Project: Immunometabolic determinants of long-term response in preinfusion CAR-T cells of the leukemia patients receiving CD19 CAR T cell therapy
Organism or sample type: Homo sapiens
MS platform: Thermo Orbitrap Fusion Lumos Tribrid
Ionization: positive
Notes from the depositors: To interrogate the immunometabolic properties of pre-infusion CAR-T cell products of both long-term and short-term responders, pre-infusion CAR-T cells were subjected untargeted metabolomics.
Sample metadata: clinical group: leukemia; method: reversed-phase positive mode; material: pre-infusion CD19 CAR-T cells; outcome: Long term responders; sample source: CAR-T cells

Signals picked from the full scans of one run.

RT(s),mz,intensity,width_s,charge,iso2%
330,897.062,3.2e5,4,-,-
330,896.862,2.9e5,4,-,-
330,996.289,2.7e5,2,3,-
330,896.962,2.6e5,3,-,-
330,1120.824,1.7e5,4,-,-
331,125.986,5.0e5,168,-,-
331,897.263,2.8e5,2,-,-
331,897.163,2.7e5,4,-,-
331,815.694,2.2e5,3,-,-
331,1120.949,2.0e5,3,-,-
331,271.115,1.9e5,4,-,-
331,815.603,4.1e5,3,-,-
331,815.513,3.6e5,5,-,-
331,130.008,2.2e5,93,-,-
331,1121.076,2.1e5,3,-,-
331,1120.699,1.8e5,4,2,-
332,815.421,2.7e5,4,-,-
332,815.240,1.8e5,4,-,-
333,218.211,2.6e5,3,-,-
335,1087.030,3.5e5,3,2,-
335,1086.779,2.4e5,2,2,-
336,121.084,1.4e6,3,1,-
336,209.100,1.2e6,3,1,-
336,253.064,3.5e5,3,-,-
337,710.347,2.9e5,3,2,-
338,122.096,1.4e6,80,-,-
338,329.157,2.0e5,11,-,-
339,986.205,1.9e5,3,1,-
340,109.065,1.9e5,12,-,-
340,188.071,1.5e6,3,1,-
340,201.102,1.1e6,3,1,-
340,159.092,1.1e6,3,1,-
340,130.065,5.2e5,3,-,-
340,271.152,1.9e5,3,-,-
340,132.081,1.9e5,3,-,-
341,269.090,9.9e5,3,1,-
341,291.072,5.8e5,3,1,-
341,229.097,4.9e5,3,-,-
341,205.097,3.7e5,3,-,-
341,165.091,2.7e5,5,-,-
342,679.355,2.8e5,3,2,-
342,171.101,2.3e5,11,-,-
343,111.080,4.2e5,9,-,-
343,153.091,4.0e5,15,-,-
344,271.115,2.9e5,3,-,-
345,1330.292,1.7e5,5,-,-
345,211.133,3.2e5,7,-,-
346,1152.096,3.1e5,3,2,-
346,1123.387,1.9e5,5,-,-
346,1073.642,1.9e5,3,-,-
347,158.003,5.5e5,110,-,-
347,321.131,3.5e5,4,-,-
351,962.734,2.1e5,4,-,-
352,131.118,9.8e5,47,-,-
352,218.211,3.2e5,3,-,-
352,1251.051,2.4e5,3,-,-
352,893.827,2.1e5,4,-,-
352,962.811,2.0e5,3,-,-
352,1390.054,1.9e5,4,-,-
352,1251.151,2.7e5,3,-,-
352,893.969,2.2e5,2,-,-
352,962.657,2.0e5,3,-,-
352,1250.949,1.7e5,3,-,-
353,1042.794,3.1e5,3,-,-
353,962.426,3.1e5,3,-,-
353,962.504,3.0e5,3,-,-
353,893.754,2.4e5,4,-,-
353,1042.710,2.1e5,4,-,-
353,1137.502,3.4e5,3,-,-
353,1042.962,2.0e5,5,-,-
353,274.165,1.9e5,6,-,-
354,1163.401,2.2e5,3,-,-
355,1163.199,2.6e5,3,-,-
355,178.285,1.7e5,7,-,-
359,219.057,1.8e5,4,-,-
360,185.115,1.3e6,3,-,-
360,107.070,2.4e5,3,-,-
361,1201.426,3.8e5,7,-,-
361,1074.506,3.3e5,2,1,-
361,1201.212,3.2e5,3,-,-
361,1121.802,3.1e5,2,-,-
361,1293.613,3.0e5,5,-,-
361,1401.412,2.9e5,6,-,-
361,1051.374,2.9e5,6,-,-
361,1051.436,2.8e5,4,-,-
361,1121.731,2.6e5,2,-,-
361,1051.625,2.4e5,3,-,-
361,1075.006,2.0e5,3,2,-
361,1122.598,1.8e5,9,-,-
361,1201.282,4.6e5,3,-,-
361,1201.498,3.4e5,5,-,-
361,1293.690,2.6e5,6,-,-
361,1051.312,2.5e5,4,1,-
361,1401.495,2.1e5,3,-,-
362,1401.162,2.5e5,2,-,-
362,130.159,2.2e5,6,-,-
362,1401.662,1.9e5,4,-,-
363,1293.844,3.6e5,4,-,-
364,1121.464,4.8e5,8,-,-
364,1121.265,4.2e5,6,-,-
364,1121.398,3.8e5,3,-,-
364,1058.204,2.5e5,2,-,-
365,1117.662,3.0e5,6,-,-
365,1293.918,2.9e5,6,-,-
365,244.227,2.5e5,2,-,-
365,1292.609,1.5e6,5,-,-
365,1050.499,1.4e6,3,1,-
365,1292.766,1.2e6,3,1,-
365,1050.562,1.2e6,3,-,-
365,1120.061,1.1e6,4,3,-
365,1292.302,1.1e6,3,1,-
365,1119.996,1.1e6,3,3,-
365,1050.187,1.0e6,3,2,-
365,178.282,8.3e5,3,-,-
365,1399.992,7.7e5,5,2,-
365,1200.712,7.2e5,4,-,-
365,1199.924,7.1e5,3,2,-
365,1400.580,6.4e5,3,1,-
365,1050.814,6.3e5,4,-,-
365,988.468,5.6e5,4,-,-
365,1400.663,5.5e5,5,-,-
365,1119.932,5.0e5,4,1,-
365,1399.828,4.9e5,2,3,-
365,1050.747,4.3e5,3,1,-
365,988.526,3.7e5,5,-,-
365,1121.601,3.7e5,3,-,-
365,313.181,3.6e5,28,-,-
365,1125.678,2.9e5,5,-,-
365,1119.260,2.6e5,5,-,-
365,1201.784,2.2e5,6,-,-
365,1055.451,2.1e5,5,-,-
365,1401.748,2.0e5,5,-,-
365,1055.388,1.8e5,4,-,-
366,1200.068,1.5e6,2,-,-
366,1050.309,1.5e6,3,-,-
366,1199.994,1.3e6,3,2,-
366,1292.687,1.3e6,3,-,-
366,1050.247,1.2e6,3,1,-
366,1050.371,1.1e6,4,-,-
366,1292.842,1.1e6,3,-,-
366,1399.911,9.9e5,3,2,-
366,1200.640,8.2e5,3,1,-
366,1400.326,7.5e5,3,1,-
366,1050.120,6.7e5,3,2,-
366,988.765,6.3e5,3,-,-
366,1293.072,5.3e5,3,-,-
366,988.645,5.0e5,4,-,-
366,988.584,4.4e5,4,-,-
366,1198.996,3.4e5,3,-,-
366,1292.995,3.4e5,5,1,-
366,1055.577,2.8e5,3,-,-
366,1125.816,2.3e5,3,-,-
366,1122.728,2.1e5,5,-,-
366,1199.779,1.9e5,3,-,-
366,1292.145,8.2e5,3,-,-
366,1400.242,7.1e5,3,-,-
366,1199.849,5.6e5,3,1,-
366,1399.739,5.6e5,3,3,-
366,1292.918,5.2e5,3,-,-
366,988.704,5.1e5,3,-,-
366,1054.174,3.7e5,2,-,-
366,878.314,3.5e5,2,-,-
366,988.406,3.2e5,3,-,-
366,1054.574,2.2e5,3,-,-
366,878.147,2.2e5,4,3,-
366,1199.495,2.1e5,5,-,-
366,1199.414,2.0e5,4,-,-
366,1205.940,1.9e5,5,-,-
366,1399.654,1.9e5,5,-,-
367,1292.222,7.3e5,4,-,-
367,1200.567,7.0e5,5,1,-
367,1050.057,5.9e5,6,-,-
367,1027.442,2.6e5,4,-,-
367,1203.208,2.5e5,4,-,-
367,878.648,2.2e5,3,-,-
367,1201.709,1.9e5,8,-,-
367,184.205,8.1e5,3,-,-
367,941.903,3.4e5,2,-,-
367,1027.348,2.9e5,3,-,-
367,146.153,2.9e5,3,-,-
367,203.213,2.0e5,3,-,-
367,1053.574,1.9e5,3,-,-
368,1130.082,2.3e5,4,-,-
370,246.133,4.1e5,4,-,-
370,229.107,2.7e5,4,-,-
370,169.086,5.4e5,5,-,-
373,118.086,1.4e6,51,-,-
373,239.126,2.3e5,5,-,-
373,183.078,2.2e5,3,-,-
376,1262.423,3.3e5,4,-,-
376,842.119,2.8e5,2,-,-
376,1010.040,7.5e5,4,-,-
376,1122.043,7.5e5,5,3,-
376,918.128,6.9e5,3,-,-
376,1010.140,6.9e5,3,-,-
376,1121.932,6.5e5,4,3,-
376,918.310,5.8e5,3,-,-
376,1009.839,5.7e5,4,-,-
376,1009.940,5.1e5,6,-,-
376,1262.298,4.5e5,3,-,-
